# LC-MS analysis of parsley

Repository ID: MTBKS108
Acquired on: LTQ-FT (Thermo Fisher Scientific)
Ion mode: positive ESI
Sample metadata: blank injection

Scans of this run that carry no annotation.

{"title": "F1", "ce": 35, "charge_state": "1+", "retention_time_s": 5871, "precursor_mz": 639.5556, "peaks": {"205.063": 12,"219.010": 6,"248.979": 8,"282.188": 8,"369.191": 19,"371.328": 16,"372.347": 12,"387.147": 56,"388.330": 23,"389.356": 100,"390.294": 28,"404.347": 5,"405.288": 7,"406.843": 89,"408.059": 22,"430.066": 6,"611.720": 14,"612.631": 12,"621.557": 66,"622.560": 39,"623.499": 9,"639.563": 5}}

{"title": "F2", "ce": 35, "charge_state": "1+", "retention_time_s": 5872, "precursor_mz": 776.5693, "peaks": {"265.034": 3,"282.985": 3,"300.869": 7,"308.906": 4,"353.128": 4,"363.361": 3,"371.204": 5,"397.344": 5,"441.135": 6,"529.307": 4,"547.346": 4,"591.427": 19,"647.314": 3,"655.418": 3,"697.466": 3,"715.375": 9,"717.006": 3,"732.818": 3,"740.350": 3,"745.371": 3,"758.561": 16,"759.325": 100}}

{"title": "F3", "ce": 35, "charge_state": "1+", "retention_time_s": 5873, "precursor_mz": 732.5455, "peaks": {"221.157": 2,"265.151": 4,"301.080": 8,"309.008": 6,"353.390": 3,"371.246": 2,"397.275": 5,"441.371": 2,"451.665": 3,"481.379": 2,"528.591": 2,"547.380": 11,"583.495": 3,"608.770": 2,"627.322": 3,"670.160": 2,"671.545": 2,"685.873": 2,"709.201": 2,"713.880": 9,"714.898": 21,"715.525": 100}}

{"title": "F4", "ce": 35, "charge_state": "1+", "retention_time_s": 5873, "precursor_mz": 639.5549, "peaks": {"187.019": 6,"205.080": 15,"219.076": 11,"283.315": 10,"341.371": 6,"359.360": 6,"369.058": 16,"370.251": 6,"371.354": 18,"372.424": 8,"387.153": 58,"389.323": 100,"390.333": 27,"404.990": 5,"406.294": 14,"407.029": 64,"407.864": 13,"553.405": 5,"611.560": 28,"612.590": 14,"621.513": 68,"622.479": 45}}

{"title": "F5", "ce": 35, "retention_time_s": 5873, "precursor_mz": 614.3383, "peaks": {"313.186": 9,"371.433": 20,"374.961": 10,"415.281": 65,"449.315": 11,"457.389": 11,"479.331": 10,"481.545": 10,"547.459": 11,"553.393": 9,"554.478": 14,"556.344": 9,"560.514": 10,"567.795": 19,"577.276": 9,"578.547": 10,"581.883": 9,"583.171": 17,"585.596": 9,"595.574": 72,"596.543": 100,"597.361": 80}}

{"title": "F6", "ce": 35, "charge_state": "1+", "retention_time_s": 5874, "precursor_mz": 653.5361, "peaks": {"265.231": 4,"323.364": 3,"327.268": 2,"383.392": 4,"387.075": 7,"389.411": 3,"401.357": 3,"403.400": 10,"406.841": 2,"439.304": 4,"443.368": 2,"469.479": 2,"565.482": 2,"579.483": 2,"593.616": 2,"599.434": 3,"607.289": 2,"612.022": 2,"617.699": 2,"634.960": 20,"635.667": 100,"636.547": 2}}

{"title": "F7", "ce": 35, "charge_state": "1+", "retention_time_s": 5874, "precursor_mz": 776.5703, "peaks": {"265.152": 11,"270.806": 6,"300.988": 12,"353.380": 3,"369.345": 5,"503.211": 10,"518.098": 6,"521.409": 5,"529.299": 7,"543.273": 3,"591.433": 24,"609.793": 3,"627.515": 4,"655.373": 9,"715.190": 7,"719.088": 4,"734.808": 4,"745.104": 4,"755.977": 4,"757.661": 9,"758.539": 34,"759.441": 100}}

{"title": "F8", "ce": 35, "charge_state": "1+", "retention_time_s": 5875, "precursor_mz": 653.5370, "peaks": {"201.021": 2,"247.311": 3,"326.999": 2,"371.287": 2,"385.427": 2,"387.129": 7,"389.331": 6,"390.440": 2,"397.276": 2,"401.494": 5,"403.295": 15,"439.281": 3,"442.445": 2,"443.346": 3,"513.417": 2,"579.402": 2,"599.255": 3,"599.945": 3,"621.244": 2,"635.074": 51,"635.725": 100,"637.017": 2}}

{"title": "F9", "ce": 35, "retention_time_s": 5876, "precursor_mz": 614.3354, "peaks": {"327.340": 9,"397.288": 11,"415.181": 60,"424.671": 9,"429.359": 13,"468.461": 8,"541.372": 10,"547.552": 8,"550.789": 8,"551.556": 8,"553.487": 11,"564.919": 13,"567.638": 53,"568.577": 24,"569.633": 9,"570.381": 10,"578.518": 15,"583.389": 14,"585.813": 10,"595.475": 54,"596.573": 61,"597.434": 100}}

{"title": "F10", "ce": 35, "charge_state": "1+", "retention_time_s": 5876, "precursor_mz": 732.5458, "peaks": {"257.231": 3,"265.111": 3,"300.971": 9,"302.077": 3,"309.000": 3,"353.089": 4,"354.090": 2,"397.284": 3,"441.241": 3,"451.432": 2,"485.755": 2,"529.239": 2,"547.393": 7,"548.470": 2,"627.465": 3,"671.514": 4,"672.642": 4,"687.706": 3,"697.470": 4,"714.835": 14,"715.439": 100,"716.458": 43}}

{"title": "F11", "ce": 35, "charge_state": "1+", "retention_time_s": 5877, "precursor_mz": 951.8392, "peaks": {"323.247": 2,"331.347": 3,"431.189": 9,"433.325": 4,"447.058": 2,"615.520": 2,"671.341": 2,"683.236": 2,"696.849": 2,"697.662": 29,"698.653": 2,"701.594": 3,"783.511": 2,"863.364": 1,"881.552": 2,"904.492": 2,"918.880": 2,"922.209": 3,"933.105": 7,"934.201": 8,"935.226": 9,"935.842": 100}}

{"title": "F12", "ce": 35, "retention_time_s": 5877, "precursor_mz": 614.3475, "peaks": {"293.036": 12,"311.284": 16,"327.280": 11,"365.340": 9,"415.186": 38,"427.741": 9,"497.174": 8,"509.672": 16,"514.495": 7,"538.282": 9,"544.711": 9,"553.499": 10,"554.800": 9,"564.261": 9,"567.677": 37,"568.652": 28,"573.391": 8,"578.611": 12,"579.403": 12,"595.506": 59,"596.529": 75,"597.420": 100}}

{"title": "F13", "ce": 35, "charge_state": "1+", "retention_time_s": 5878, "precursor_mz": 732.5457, "peaks": {"221.198": 2,"257.153": 4,"265.037": 3,"300.920": 5,"344.968": 2,"353.080": 3,"397.184": 2,"451.513": 2,"495.303": 1,"520.402": 1,"539.645": 1,"547.304": 8,"548.359": 2,"606.250": 1,"627.477": 4,"671.502": 3,"672.320": 1,"677.648": 1,"686.861": 2,"715.313": 100,"716.438": 50}}

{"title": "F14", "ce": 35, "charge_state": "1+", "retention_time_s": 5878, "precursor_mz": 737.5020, "peaks": {"309.124": 12,"353.042": 19,"407.358": 20,"476.491": 15,"481.123": 15,"487.451": 19,"563.503": 12,"569.570": 26,"605.405": 18,"609.588": 12,"632.214": 14,"674.455": 18,"676.817": 25,"677.708": 16,"680.999": 14,"691.671": 14,"693.626": 33,"694.638": 35,"701.645": 15,"718.647": 34,"719.410": 100,"720.404": 22}}

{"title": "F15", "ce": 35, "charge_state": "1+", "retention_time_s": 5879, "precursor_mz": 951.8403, "peaks": {"428.432": 3,"429.459": 3,"430.304": 2,"431.155": 12,"433.010": 4,"447.189": 3,"449.176": 5,"475.464": 2,"593.604": 2,"601.615": 3,"670.195": 2,"683.427": 5,"697.710": 33,"699.247": 2,"701.445": 8,"702.212": 2,"740.560": 2,"772.788": 3,"829.185": 2,"933.010": 5,"933.909": 3,"935.845": 100}}

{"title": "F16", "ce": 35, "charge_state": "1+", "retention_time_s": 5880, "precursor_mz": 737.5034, "peaks": {"393.456": 14,"526.690": 12,"569.152": 22,"570.183": 19,"583.192": 28,"591.422": 11,"605.558": 21,"649.653": 13,"677.582": 16,"679.665": 15,"683.419": 19,"687.457": 13,"691.387": 26,"692.682": 12,"693.708": 29,"697.464": 11,"701.261": 26,"702.223": 14,"707.784": 16,"718.691": 88,"719.424": 100,"720.346": 25}}

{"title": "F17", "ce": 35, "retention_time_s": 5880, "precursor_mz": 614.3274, "peaks": {"220.980": 14,"315.281": 13,"351.353": 12,"415.034": 56,"425.327": 21,"520.892": 12,"539.426": 16,"546.561": 12,"551.416": 11,"553.243": 15,"554.633": 25,"556.316": 12,"561.209": 11,"564.670": 13,"567.480": 14,"568.468": 34,"569.563": 22,"578.297": 19,"586.614": 11,"595.478": 100,"596.569": 71,"597.546": 100}}

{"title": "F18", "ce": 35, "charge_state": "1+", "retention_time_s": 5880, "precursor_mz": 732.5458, "peaks": {"256.952": 4,"265.065": 5,"301.042": 5,"301.860": 2,"309.085": 8,"310.223": 3,"353.147": 5,"397.099": 4,"441.133": 2,"477.472": 2,"485.070": 2,"539.323": 2,"547.420": 10,"548.625": 4,"608.941": 2,"627.443": 3,"671.254": 3,"673.115": 2,"674.901": 2,"714.722": 8,"715.375": 100,"716.414": 46}}

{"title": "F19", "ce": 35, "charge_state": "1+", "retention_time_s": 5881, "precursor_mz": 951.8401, "peaks": {"431.292": 9,"432.997": 1,"447.241": 2,"448.776": 2,"472.336": 3,"669.555": 2,"681.053": 1,"683.573": 5,"697.140": 3,"697.772": 24,"698.899": 3,"701.512": 4,"735.747": 2,"877.298": 2,"891.140": 3,"905.013": 3,"905.810": 1,"908.213": 1,"933.148": 5,"934.012": 3,"935.725": 100,"936.619": 2}}

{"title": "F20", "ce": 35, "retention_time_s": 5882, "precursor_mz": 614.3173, "peaks": {"253.299": 11,"283.319": 14,"305.148": 10,"347.268": 12,"363.113": 17,"367.216": 12,"369.327": 14,"386.467": 11,"411.384": 16,"414.921": 55,"509.449": 24,"525.801": 12,"537.184": 12,"553.580": 23,"555.530": 22,"564.417": 11,"567.610": 30,"568.644": 31,"576.409": 11,"595.539": 79,"596.621": 100,"597.478": 73}}

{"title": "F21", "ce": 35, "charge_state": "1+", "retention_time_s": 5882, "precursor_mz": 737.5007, "peaks": {"267.073": 10,"271.290": 10,"319.172": 9,"391.353": 10,"411.469": 19,"463.132": 9,"563.518": 17,"569.522": 30,"588.339": 11,"594.934": 33,"603.573": 11,"605.481": 15,"617.358": 15,"622.111": 15,"623.954": 15,"679.729": 9,"691.003": 48,"693.434": 21,"705.378": 14,"707.259": 22,"718.725": 68,"719.663": 100}}

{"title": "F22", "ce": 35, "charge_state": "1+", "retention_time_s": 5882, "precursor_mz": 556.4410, "peaks": {"177.108": 4,"221.009": 1,"265.086": 2,"283.043": 2,"327.241": 3,"353.171": 1,"371.295": 100,"496.463": 1,"497.396": 1,"507.301": 3,"510.059": 2,"521.294": 1,"537.316": 2,"538.396": 13,"539.298": 24}}

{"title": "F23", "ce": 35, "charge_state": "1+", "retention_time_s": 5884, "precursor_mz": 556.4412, "peaks": {"177.091": 3,"265.063": 2,"283.118": 3,"327.288": 3,"371.325": 100,"451.471": 1,"509.620": 3,"510.285": 3,"511.399": 2,"520.576": 2,"537.689": 1,"538.575": 13,"539.237": 22}}

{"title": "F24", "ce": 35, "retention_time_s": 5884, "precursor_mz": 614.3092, "peaks": {"292.996": 10,"312.960": 14,"315.324": 11,"327.218": 11,"359.160": 16,"378.764": 11,"415.319": 39,"425.367": 15,"441.236": 13,"497.818": 12,"514.532": 10,"550.440": 13,"554.510": 12,"555.468": 12,"567.502": 34,"568.234": 14,"569.290": 11,"578.532": 17,"582.430": 15,"595.513": 72,"596.683": 100,"597.461": 67}}

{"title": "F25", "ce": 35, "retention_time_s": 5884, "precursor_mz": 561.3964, "peaks": {"213.060": 3,"246.944": 5,"279.099": 3,"281.104": 3,"368.822": 3,"373.261": 3,"393.284": 100,"394.352": 18,"473.395": 6,"489.583": 3,"501.361": 13,"503.167": 11,"505.678": 3,"511.709": 3,"515.564": 5,"516.524": 4,"517.343": 5,"530.437": 4,"537.775": 3,"542.513": 17,"543.530": 43,"544.733": 7}}

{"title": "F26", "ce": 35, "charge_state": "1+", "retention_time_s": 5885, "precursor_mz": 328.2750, "peaks": {"109.078": 2,"111.061": 2,"128.983": 4,"130.054": 2,"131.000": 3,"142.876": 5,"143.993": 2,"155.157": 3,"169.128": 2,"183.129": 2,"199.172": 2,"213.082": 5,"214.195": 5,"227.132": 5,"228.242": 4,"249.243": 4,"250.234": 7,"282.304": 8,"299.125": 3,"309.335": 29,"310.298": 100,"311.127": 2}}

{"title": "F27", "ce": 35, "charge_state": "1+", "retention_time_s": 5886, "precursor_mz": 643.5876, "peaks": {"282.013": 12,"356.205": 8,"371.118": 9,"372.215": 10,"389.383": 14,"390.303": 13,"392.001": 10,"414.186": 10,"441.216": 7,"443.344": 10,"448.537": 8,"454.788": 16,"469.271": 8,"483.321": 12,"583.490": 14,"585.648": 9,"597.806": 17,"600.531": 8,"614.552": 8,"624.722": 40,"625.563": 100,"626.752": 13}}

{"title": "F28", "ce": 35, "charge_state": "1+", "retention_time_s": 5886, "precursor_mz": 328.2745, "peaks": {"95.045": 3,"96.996": 3,"109.097": 3,"111.063": 3,"129.016": 6,"130.999": 3,"140.850": 3,"143.092": 4,"155.040": 6,"213.014": 7,"214.050": 5,"227.156": 6,"228.212": 5,"249.137": 8,"250.204": 6,"281.321": 3,"282.345": 6,"291.344": 4,"292.323": 4,"299.272": 3,"309.273": 68,"310.271": 100}}

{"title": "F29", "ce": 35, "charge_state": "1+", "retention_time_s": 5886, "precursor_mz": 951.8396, "peaks": {"389.358": 1,"431.223": 9,"432.220": 3,"433.324": 2,"447.190": 3,"449.138": 3,"613.449": 1,"655.637": 1,"681.306": 1,"683.105": 4,"683.993": 3,"697.631": 22,"698.707": 9,"701.575": 6,"702.554": 1,"703.740": 1,"895.176": 1,"911.474": 1,"933.799": 4,"935.817": 100,"936.851": 32}}

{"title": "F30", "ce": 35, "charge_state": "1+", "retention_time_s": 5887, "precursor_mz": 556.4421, "peaks": {"177.061": 2,"220.972": 2,"265.167": 1,"283.233": 3,"327.322": 4,"352.998": 1,"371.250": 100,"493.140": 2,"509.807": 3,"510.528": 1,"525.347": 1,"537.553": 1,"538.439": 10,"539.335": 23}}

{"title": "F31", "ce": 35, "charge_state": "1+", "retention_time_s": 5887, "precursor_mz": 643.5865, "peaks": {"249.051": 23,"255.143": 23,"335.170": 18,"365.281": 24,"371.320": 21,"374.049": 23,"389.360": 16,"392.042": 51,"451.466": 23,"455.171": 19,"469.296": 17,"512.396": 23,"555.301": 18,"558.001": 17,"583.659": 31,"596.878": 43,"598.005": 41,"608.146": 37,"616.718": 20,"624.984": 69,"625.607": 100,"626.338": 32}}

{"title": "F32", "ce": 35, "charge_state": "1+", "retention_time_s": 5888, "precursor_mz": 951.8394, "peaks": {"431.202": 14,"432.187": 3,"433.254": 5,"447.123": 7,"449.494": 2,"465.091": 2,"489.424": 3,"583.846": 2,"655.656": 3,"683.345": 8,"684.263": 3,"685.285": 3,"697.698": 36,"698.677": 13,"701.421": 13,"893.476": 2,"894.601": 2,"917.040": 2,"923.888": 2,"935.148": 8,"935.916": 100,"936.980": 54}}

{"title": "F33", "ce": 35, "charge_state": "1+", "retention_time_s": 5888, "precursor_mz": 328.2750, "peaks": {"95.017": 3,"96.994": 3,"111.000": 3,"117.041": 3,"123.106": 3,"129.002": 7,"141.062": 3,"143.056": 4,"144.994": 3,"155.114": 3,"213.092": 6,"214.188": 5,"227.119": 6,"228.084": 4,"249.223": 7,"250.195": 8,"281.278": 4,"282.301": 4,"292.324": 3,"299.304": 3,"309.242": 65,"310.287": 100}}

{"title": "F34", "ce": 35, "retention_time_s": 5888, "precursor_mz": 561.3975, "peaks": {"310.236": 6,"339.333": 3,"369.138": 4,"393.285": 100,"394.360": 15,"403.264": 4,"421.075": 3,"456.876": 3,"467.363": 3,"473.380": 5,"487.325": 4,"500.498": 3,"501.421": 9,"503.125": 5,"515.499": 9,"516.331": 3,"517.400": 4,"525.665": 8,"530.349": 3,"531.466": 3,"542.626": 12,"543.407": 33}}

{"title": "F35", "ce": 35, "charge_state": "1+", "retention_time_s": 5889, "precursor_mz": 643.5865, "peaks": {"261.146": 15,"310.208": 13,"327.397": 12,"331.721": 12,"371.901": 16,"374.369": 19,"411.045": 19,"456.136": 18,"459.245": 62,"511.901": 15,"577.188": 12,"585.320": 13,"597.582": 17,"598.324": 39,"599.514": 18,"602.547": 14,"608.606": 26,"612.684": 12,"615.113": 19,"625.660": 49,"626.696": 100,"627.502": 51}}

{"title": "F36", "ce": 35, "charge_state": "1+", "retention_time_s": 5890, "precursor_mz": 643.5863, "peaks": {"208.130": 7,"285.212": 10,"287.201": 8,"341.702": 7,"381.045": 8,"390.313": 10,"391.455": 19,"392.409": 26,"401.136": 10,"408.941": 16,"415.401": 8,"555.655": 11,"596.757": 18,"598.384": 7,"599.370": 8,"601.152": 9,"608.601": 9,"612.195": 10,"614.568": 14,"624.577": 49,"625.509": 100,"626.329": 10}}

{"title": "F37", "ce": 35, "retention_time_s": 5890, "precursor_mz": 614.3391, "peaks": {"251.158": 11,"311.231": 10,"409.752": 8,"415.274": 23,"481.482": 9,"511.310": 9,"525.316": 11,"528.512": 10,"553.396": 15,"565.253": 16,"567.487": 21,"569.658": 9,"573.208": 13,"577.575": 10,"578.513": 18,"579.318": 10,"581.251": 8,"583.619": 15,"595.560": 57,"596.673": 100,"597.542": 50,"604.739": 9}}

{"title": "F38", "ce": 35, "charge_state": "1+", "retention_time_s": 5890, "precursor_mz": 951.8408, "peaks": {"386.453": 1,"431.233": 11,"432.232": 3,"433.393": 3,"447.174": 4,"448.142": 1,"449.228": 3,"479.227": 2,"596.579": 1,"682.621": 2,"683.496": 5,"697.540": 34,"698.208": 4,"698.810": 7,"699.506": 1,"701.500": 13,"703.026": 3,"851.529": 1,"911.564": 2,"933.932": 6,"935.840": 100,"936.881": 43}}

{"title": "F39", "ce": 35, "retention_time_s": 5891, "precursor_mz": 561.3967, "peaks": {"373.103": 4,"393.325": 100,"394.450": 15,"403.440": 7,"404.319": 5,"459.899": 7,"479.065": 5,"487.448": 7,"491.465": 4,"501.456": 14,"503.534": 18,"515.386": 10,"517.725": 7,"525.397": 19,"529.241": 9,"530.244": 4,"533.603": 4,"540.391": 4,"542.513": 12,"543.502": 51,"544.469": 14,"545.483": 5}}

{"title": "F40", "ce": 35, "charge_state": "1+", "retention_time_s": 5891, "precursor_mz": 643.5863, "peaks": {"224.960": 8,"297.103": 12,"401.172": 8,"453.078": 8,"457.707": 8,"459.291": 42,"549.389": 10,"550.823": 8,"552.504": 12,"567.785": 7,"577.237": 17,"584.783": 12,"586.215": 20,"595.408": 16,"598.170": 9,"602.794": 10,"606.645": 12,"608.654": 39,"609.584": 21,"625.557": 25,"626.496": 100,"627.440": 41}}

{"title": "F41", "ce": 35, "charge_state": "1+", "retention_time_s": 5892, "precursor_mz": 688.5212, "peaks": {"221.183": 5,"252.150": 1,"256.970": 7,"287.168": 2,"300.965": 8,"309.198": 6,"353.393": 2,"441.303": 2,"451.353": 3,"460.421": 3,"476.930": 2,"489.466": 1,"503.333": 12,"531.431": 4,"583.446": 5,"625.270": 2,"627.476": 5,"645.359": 2,"660.738": 2,"669.751": 9,"670.788": 20,"671.481": 100}}

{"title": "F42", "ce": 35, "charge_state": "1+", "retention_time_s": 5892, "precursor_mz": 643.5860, "peaks": {"265.211": 13,"273.050": 12,"371.060": 13,"373.261": 13,"459.377": 60,"470.307": 12,"511.485": 12,"512.502": 12,"523.995": 15,"559.283": 19,"577.552": 25,"584.008": 32,"591.357": 15,"594.944": 12,"597.652": 12,"602.112": 16,"603.240": 16,"611.761": 12,"616.064": 18,"624.685": 20,"625.635": 46,"626.785": 100}}

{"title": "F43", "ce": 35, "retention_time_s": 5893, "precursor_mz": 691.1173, "peaks": {"379.355": 7,"391.321": 9,"411.779": 13,"457.439": 6,"472.349": 15,"488.121": 10,"490.502": 7,"547.390": 7,"561.580": 7,"601.640": 10,"603.445": 7,"616.437": 13,"629.717": 8,"633.319": 8,"641.556": 9,"645.140": 13,"646.595": 6,"647.901": 7,"654.780": 10,"655.602": 15,"672.665": 48,"673.612": 100}}

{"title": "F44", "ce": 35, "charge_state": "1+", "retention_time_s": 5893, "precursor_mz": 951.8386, "peaks": {"431.086": 8,"432.072": 4,"433.407": 3,"448.411": 4,"496.308": 2,"502.963": 2,"577.300": 2,"641.601": 2,"683.423": 5,"685.462": 5,"697.777": 8,"698.718": 27,"699.761": 5,"702.433": 11,"703.443": 4,"784.818": 2,"823.527": 2,"891.907": 2,"907.968": 2,"935.898": 15,"936.822": 100,"937.892": 37}}

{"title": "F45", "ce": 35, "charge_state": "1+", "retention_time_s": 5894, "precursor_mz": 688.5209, "peaks": {"221.202": 2,"257.116": 3,"265.077": 3,"301.009": 10,"308.978": 5,"353.249": 2,"375.382": 1,"397.077": 1,"415.352": 2,"441.016": 1,"451.254": 2,"503.345": 5,"520.971": 1,"583.372": 2,"627.333": 4,"642.273": 3,"652.475": 1,"653.769": 2,"656.219": 1,"669.642": 3,"671.297": 100,"672.049": 1}}

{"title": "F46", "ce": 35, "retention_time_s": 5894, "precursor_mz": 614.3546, "peaks": {"221.057": 13,"307.158": 8,"309.338": 8,"316.942": 10,"359.281": 9,"397.444": 8,"415.374": 23,"469.397": 8,"507.070": 8,"525.536": 16,"547.389": 10,"555.439": 10,"556.129": 7,"557.740": 8,"565.063": 21,"567.845": 20,"568.609": 8,"578.809": 17,"583.505": 7,"595.501": 38,"596.544": 68,"597.503": 100}}

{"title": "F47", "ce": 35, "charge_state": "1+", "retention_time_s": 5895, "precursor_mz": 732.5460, "peaks": {"265.142": 4,"283.322": 3,"301.079": 6,"308.992": 8,"353.318": 6,"396.815": 5,"450.973": 3,"503.288": 3,"546.871": 7,"547.663": 6,"561.998": 3,"583.112": 3,"611.316": 8,"670.673": 3,"671.713": 3,"673.518": 4,"685.649": 3,"696.452": 3,"697.256": 5,"713.587": 12,"714.514": 15,"715.344": 100}}

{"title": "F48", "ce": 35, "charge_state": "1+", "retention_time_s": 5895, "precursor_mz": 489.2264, "peaks": {"143.052": 9,"195.099": 8,"203.037": 11,"207.060": 19,"209.021": 15,"229.096": 60,"232.975": 11,"247.046": 28,"262.951": 9,"265.133": 11,"293.149": 65,"369.085": 55,"383.186": 100,"401.385": 19,"429.131": 18,"430.313": 12,"443.380": 17,"457.257": 8,"465.314": 10,"470.360": 63,"471.434": 73,"473.470": 7}}

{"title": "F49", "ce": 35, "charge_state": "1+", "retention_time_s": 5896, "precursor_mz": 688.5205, "peaks": {"221.037": 2,"257.111": 4,"265.122": 4,"301.088": 7,"309.050": 2,"318.284": 1,"344.940": 1,"353.193": 3,"397.034": 2,"451.233": 2,"476.935": 1,"503.384": 9,"531.284": 3,"566.913": 1,"583.521": 3,"625.597": 2,"627.229": 8,"628.561": 4,"641.444": 1,"653.386": 2,"669.544": 3,"671.298": 100}}

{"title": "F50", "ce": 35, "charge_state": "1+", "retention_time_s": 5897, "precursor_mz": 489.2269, "peaks": {"185.133": 8,"191.048": 7,"193.066": 7,"202.976": 15,"207.162": 13,"209.255": 24,"229.016": 25,"231.109": 9,"247.059": 26,"263.056": 11,"265.201": 13,"293.188": 37,"369.257": 36,"383.171": 100,"401.181": 12,"430.522": 8,"443.275": 7,"445.426": 7,"454.351": 8,"457.243": 9,"470.512": 24,"471.375": 55}}

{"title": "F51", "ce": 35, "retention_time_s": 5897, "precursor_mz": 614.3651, "peaks": {"220.982": 15,"265.165": 13,"302.702": 10,"413.726": 10,"415.043": 32,"437.279": 17,"451.273": 9,"483.400": 12,"509.320": 12,"547.362": 19,"553.471": 9,"554.536": 16,"556.307": 10,"565.343": 18,"567.609": 34,"568.493": 10,"570.363": 11,"577.889": 23,"583.028": 30,"595.470": 68,"596.568": 96,"597.365": 100}}

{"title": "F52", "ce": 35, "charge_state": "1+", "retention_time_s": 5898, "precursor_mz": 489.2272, "peaks": {"157.103": 5,"185.188": 5,"203.093": 5,"207.142": 21,"209.089": 12,"225.209": 7,"229.109": 26,"231.174": 8,"247.019": 39,"263.293": 6,"265.215": 25,"293.199": 51,"369.167": 45,"383.224": 100,"401.211": 11,"429.481": 7,"431.448": 6,"433.381": 5,"443.393": 5,"453.300": 8,"470.487": 25,"471.460": 53}}

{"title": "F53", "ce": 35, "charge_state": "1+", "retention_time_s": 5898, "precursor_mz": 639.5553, "peaks": {"201.132": 5,"205.066": 15,"219.021": 12,"249.272": 5,"341.075": 5,"369.172": 7,"370.255": 4,"371.328": 27,"387.194": 52,"389.328": 100,"390.327": 19,"405.686": 6,"406.895": 69,"407.918": 20,"430.146": 8,"581.662": 5,"594.716": 12,"611.585": 29,"612.666": 9,"621.619": 72,"622.686": 41,"623.541": 5}}

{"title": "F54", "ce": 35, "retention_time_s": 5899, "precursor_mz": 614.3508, "peaks": {"365.143": 10,"374.930": 7,"378.984": 8,"415.125": 29,"465.283": 8,"509.440": 13,"519.654": 16,"525.434": 8,"526.355": 7,"536.324": 8,"547.213": 8,"551.214": 7,"553.326": 17,"554.368": 10,"555.197": 9,"564.964": 18,"567.755": 19,"568.744": 13,"578.142": 19,"595.517": 74,"596.484": 50,"597.495": 100}}

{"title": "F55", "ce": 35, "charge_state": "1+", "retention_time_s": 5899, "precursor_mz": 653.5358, "peaks": {"368.389": 2,"373.433": 2,"383.303": 4,"387.296": 3,"389.379": 5,"401.473": 8,"403.347": 10,"439.239": 2,"443.395": 5,"462.432": 2,"483.292": 2,"567.485": 2,"593.442": 4,"594.245": 2,"597.375": 2,"599.583": 8,"607.308": 2,"611.717": 3,"617.561": 2,"634.765": 22,"635.653": 100,"637.126": 6}}

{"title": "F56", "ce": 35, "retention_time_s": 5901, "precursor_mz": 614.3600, "peaks": {"281.235": 9,"309.201": 7,"321.924": 7,"351.380": 9,"361.030": 10,"371.322": 7,"415.159": 17,"421.428": 7,"423.430": 8,"481.457": 13,"527.615": 7,"538.493": 7,"541.198": 7,"555.453": 12,"565.218": 13,"567.681": 56,"568.600": 13,"582.557": 8,"587.891": 11,"595.394": 50,"596.524": 68,"597.397": 100}}

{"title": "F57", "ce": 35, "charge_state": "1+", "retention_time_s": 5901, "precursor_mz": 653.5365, "peaks": {"187.205": 3,"201.066": 4,"323.233": 8,"371.186": 4,"383.359": 6,"387.164": 7,"389.335": 4,"401.264": 12,"403.474": 8,"439.393": 5,"443.385": 6,"469.337": 4,"509.520": 3,"585.525": 3,"593.321": 4,"599.767": 6,"603.267": 4,"607.332": 3,"621.541": 3,"634.962": 43,"635.665": 100,"636.713": 3}}

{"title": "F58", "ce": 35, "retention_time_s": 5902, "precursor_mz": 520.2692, "peaks": {"209.074": 3,"249.096": 2,"263.092": 1,"281.032": 1,"293.247": 6,"369.147": 9,"383.217": 6,"459.506": 1,"461.521": 2,"463.413": 1,"471.171": 1,"473.982": 2,"475.758": 1,"476.512": 1,"484.051": 1,"489.157": 100,"501.461": 6,"502.394": 6,"503.332": 2}}

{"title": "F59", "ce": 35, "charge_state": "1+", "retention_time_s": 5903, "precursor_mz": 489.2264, "peaks": {"184.941": 12,"193.198": 10,"197.120": 13,"207.218": 23,"209.170": 25,"214.979": 13,"229.026": 41,"230.030": 13,"232.961": 20,"247.092": 34,"263.186": 11,"265.245": 24,"293.155": 66,"294.225": 33,"369.189": 46,"370.140": 33,"383.203": 100,"384.337": 59,"431.240": 17,"453.695": 13,"471.488": 52,"472.324": 33}}

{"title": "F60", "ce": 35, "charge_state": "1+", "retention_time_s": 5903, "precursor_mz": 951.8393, "peaks": {"431.259": 5,"433.267": 7,"449.359": 4,"451.255": 2,"585.309": 2,"610.788": 2,"672.744": 2,"683.067": 6,"697.550": 37,"699.268": 2,"701.380": 5,"706.098": 1,"784.208": 1,"889.545": 3,"901.901": 1,"907.174": 2,"915.737": 1,"917.414": 4,"933.156": 4,"934.013": 4,"934.776": 5,"935.904": 100}}

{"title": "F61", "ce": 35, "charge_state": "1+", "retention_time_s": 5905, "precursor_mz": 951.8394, "peaks": {"431.070": 14,"431.972": 2,"449.065": 3,"465.137": 2,"547.315": 2,"623.310": 3,"654.884": 2,"683.315": 3,"685.088": 2,"697.551": 28,"701.577": 3,"767.448": 2,"815.661": 2,"853.765": 2,"877.856": 2,"894.947": 3,"905.271": 2,"906.894": 2,"933.316": 2,"934.282": 7,"935.213": 7,"935.912": 100}}

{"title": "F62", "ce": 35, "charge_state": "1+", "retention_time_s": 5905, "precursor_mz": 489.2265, "peaks": {"157.050": 14,"185.039": 14,"191.138": 13,"197.080": 16,"203.077": 12,"207.219": 28,"209.135": 25,"210.071": 19,"229.010": 32,"230.062": 19,"247.196": 28,"264.993": 25,"293.102": 95,"294.131": 29,"369.159": 31,"370.277": 42,"383.244": 100,"384.271": 80,"454.461": 14,"471.378": 58,"472.392": 57,"473.238": 15}}

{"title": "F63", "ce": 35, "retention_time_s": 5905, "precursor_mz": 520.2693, "peaks": {"209.266": 1,"249.075": 1,"265.081": 2,"293.139": 7,"369.120": 10,"383.264": 7,"459.407": 1,"461.507": 1,"462.417": 1,"473.695": 1,"489.239": 100,"501.492": 4,"502.467": 4,"503.361": 1}}
